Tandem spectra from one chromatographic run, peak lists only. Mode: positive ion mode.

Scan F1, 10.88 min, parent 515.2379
123.0399   1.000
237.1043   0.416
195.0965   0.398
181.0819   0.381
137.0552   0.375
209.0739   0.331
255.1172   0.307
197.0760   0.275
513.2535   0.268
223.0890   0.263
193.0797   0.230
267.1174   0.210
271.1098   0.202
269.1318   0.191
325.1555   0.186
313.1550   0.179
295.1495   0.169
179.1016   0.157
121.0611   0.154
179.0650   0.151
211.0904   0.137
221.1128   0.131
183.0597   0.121
251.1200   0.120
309.1255   0.116
165.0504   0.113
253.1367   0.112
279.1161   0.109

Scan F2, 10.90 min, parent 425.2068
123.0397   1.000
237.1048   0.742
181.0800   0.735
209.0751   0.506
183.0614   0.439
295.1469   0.383
179.0646   0.379
423.1926   0.377
235.1254   0.372
223.0899   0.366
221.1113   0.364
193.0808   0.346
195.0951   0.312
423.2228   0.308
293.1314   0.297
425.2058   0.286
179.1009   0.277
137.0553   0.247
165.0479   0.243
153.0495   0.233
163.0722   0.211
255.1171   0.211
277.1353   0.210
267.1122   0.190
307.1442   0.186
253.1020   0.180
251.1203   0.179
365.1901   0.177

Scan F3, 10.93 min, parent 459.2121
255.1163   1.000
123.0394   0.921
197.0749   0.664
181.0798   0.513
137.0543   0.453
183.0598   0.410
269.1303   0.379
457.3288   0.337
121.0606   0.310
237.1049   0.298
195.0991   0.241
329.1505   0.228
209.0748   0.213
211.0913   0.200
267.1139   0.190
179.0645   0.184
165.0496   0.179
253.1375   0.173
457.2356   0.173
253.0968   0.166
459.2151   0.165
325.1553   0.162
138.0627   0.161
139.0729   0.160
177.0903   0.157
223.0879   0.139
313.1559   0.133
251.1215   0.126

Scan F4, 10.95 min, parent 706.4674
706.4673   1.000
123.0393   0.044
255.1156   0.039
137.0549   0.035
329.1518   0.033
181.0799   0.028
467.2977   0.028
438.2804   0.026
209.0751   0.025
197.0743   0.025
409.2603   0.023
195.0975   0.021
387.1913   0.019
447.2859   0.019
183.0606   0.019
237.1058   0.019
496.3198   0.018
211.0880   0.017
403.1820   0.017
179.0641   0.017
223.0888   0.017
525.3436   0.017
341.1522   0.017
399.1910   0.017
269.1282   0.017
389.2415   0.017
251.1232   0.016
380.2343   0.016

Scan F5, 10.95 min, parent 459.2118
123.0395   1.000
255.1147   0.842
181.0803   0.682
197.0752   0.598
183.0605   0.495
269.1306   0.480
137.0565   0.461
329.1504   0.422
193.0802   0.355
179.0639   0.341
457.3391   0.322
237.1056   0.303
195.0954   0.299
165.0495   0.296
209.0744   0.295
457.2312   0.244
253.1011   0.205
256.1195   0.177
211.0894   0.174
139.0722   0.173
179.1011   0.167
138.0615   0.161
207.0960   0.160
251.1189   0.159
403.2716   0.155
196.0995   0.143
237.1418   0.135
311.1371   0.129

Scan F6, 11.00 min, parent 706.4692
706.4692   1.000
467.3005   0.027
409.2595   0.022
438.2817   0.022
679.4464   0.017
389.2444   0.017
447.2842   0.017
505.3257   0.016
621.4080   0.015
197.0755   0.015
123.0399   0.013
380.2375   0.013
496.3190   0.013
496.8197   0.013
175.1285   0.012
467.7992   0.012
563.3693   0.011
525.3412   0.011
409.7610   0.011
117.0899   0.011
438.7836   0.010
554.3613   0.010
351.2162   0.009
329.1514   0.009
255.1173   0.008
211.0892   0.007
181.0803   0.007
186.1197   0.007

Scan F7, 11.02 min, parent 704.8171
438.2804   1.000
467.3009   0.989
679.4481   0.872
409.2585   0.817
496.3182   0.803
447.2854   0.737
621.4088   0.663
389.2451   0.648
505.3271   0.554
525.3421   0.553
380.2379   0.507
351.2181   0.499
329.1530   0.487
438.7812   0.469
496.8244   0.469
467.8011   0.457
123.0396   0.454
387.1914   0.443
563.3640   0.443
175.1292   0.426
385.1783   0.397
409.7610   0.375
117.0887   0.370
237.1071   0.359
554.3619   0.348
223.0892   0.330
193.0813   0.320
181.0811   0.310

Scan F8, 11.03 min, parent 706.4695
706.4694   1.000
409.2587   0.021
467.3005   0.021
496.3200   0.021
389.2444   0.019
525.3417   0.019
380.2396   0.018
679.4489   0.017
438.2814   0.017
447.2873   0.016
563.3670   0.014
505.3206   0.012
621.4115   0.012
496.8205   0.011
438.7803   0.011
255.1166   0.011
117.0893   0.011
467.8013   0.011
123.0399   0.010
554.3625   0.008
175.1294   0.008
181.0808   0.007
197.0742   0.007
583.3849   0.007
351.2165   0.007
554.8630   0.007
329.1537   0.007
409.7616   0.007

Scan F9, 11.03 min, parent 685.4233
685.4236   1.000
683.5828   0.023
123.0390   0.021
329.1513   0.016
181.0802   0.014
209.0762   0.011
255.1138   0.010
197.0750   0.010
183.0592   0.009
195.0962   0.009
311.1401   0.008
193.0808   0.008
237.1065   0.008
367.1632   0.008
341.1509   0.007
683.3284   0.007
137.0554   0.007
281.1300   0.007
267.1166   0.007
253.1010   0.006
223.0920   0.006
313.1583   0.006
381.1826   0.006
325.1596   0.005
177.0840   0.005
383.1967   0.005
269.1307   0.005
251.1215   0.005

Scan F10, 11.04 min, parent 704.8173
438.2781   1.000
447.2844   0.948
679.4493   0.750
389.2441   0.723
496.3190   0.632
409.2607   0.621
467.2973   0.604
123.0394   0.540
563.3661   0.515
380.2387   0.458
525.3399   0.454
505.3275   0.439
554.3594   0.381
467.8053   0.377
583.3782   0.377
621.4063   0.372
329.1494   0.369
438.7829   0.353
175.1291   0.338
371.2349   0.336
496.8201   0.317
351.2173   0.302
554.8615   0.291
255.1151   0.282
197.0773   0.280
117.0891   0.278
137.0564   0.245
211.0895   0.237

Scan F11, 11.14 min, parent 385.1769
255.1158   1.000
123.0397   0.902
237.1053   0.463
183.0600   0.450
181.0808   0.416
197.0744   0.312
165.0504   0.300
179.0640   0.271
385.1745   0.246
223.0900   0.243
121.0610   0.215
253.1005   0.210
195.0956   0.186
138.0620   0.158
193.0811   0.151
311.1393   0.149
179.1012   0.145
383.1571   0.136
211.0928   0.135
137.0553   0.134
295.1444   0.127
177.0862   0.126
383.1949   0.126
95.0441   0.125
251.1240   0.117
125.0191   0.111
235.1273   0.111
209.0769   0.096

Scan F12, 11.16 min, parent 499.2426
123.0394   1.000
181.0807   0.520
197.0756   0.476
237.1052   0.417
255.1162   0.362
223.0903   0.329
137.0552   0.322
183.0611   0.302
209.0748   0.288
193.0806   0.273
235.1266   0.255
497.2621   0.243
195.0955   0.239
251.1210   0.228
295.1453   0.221
179.0631   0.196
253.0992   0.190
177.0861   0.181
369.1776   0.170
267.1159   0.159
293.1318   0.148
153.0510   0.146
497.2227   0.141
309.1613   0.135
293.1647   0.132
221.1102   0.127
182.0837   0.127
251.0853   0.125

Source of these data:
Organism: Mus musculus
Instrument: maXis
Preparation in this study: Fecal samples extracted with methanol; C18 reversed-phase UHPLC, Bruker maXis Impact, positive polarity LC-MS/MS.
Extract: methanol
Method: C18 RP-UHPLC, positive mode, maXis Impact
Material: feces
Dataset: SEED Mouse Fecal
Accession: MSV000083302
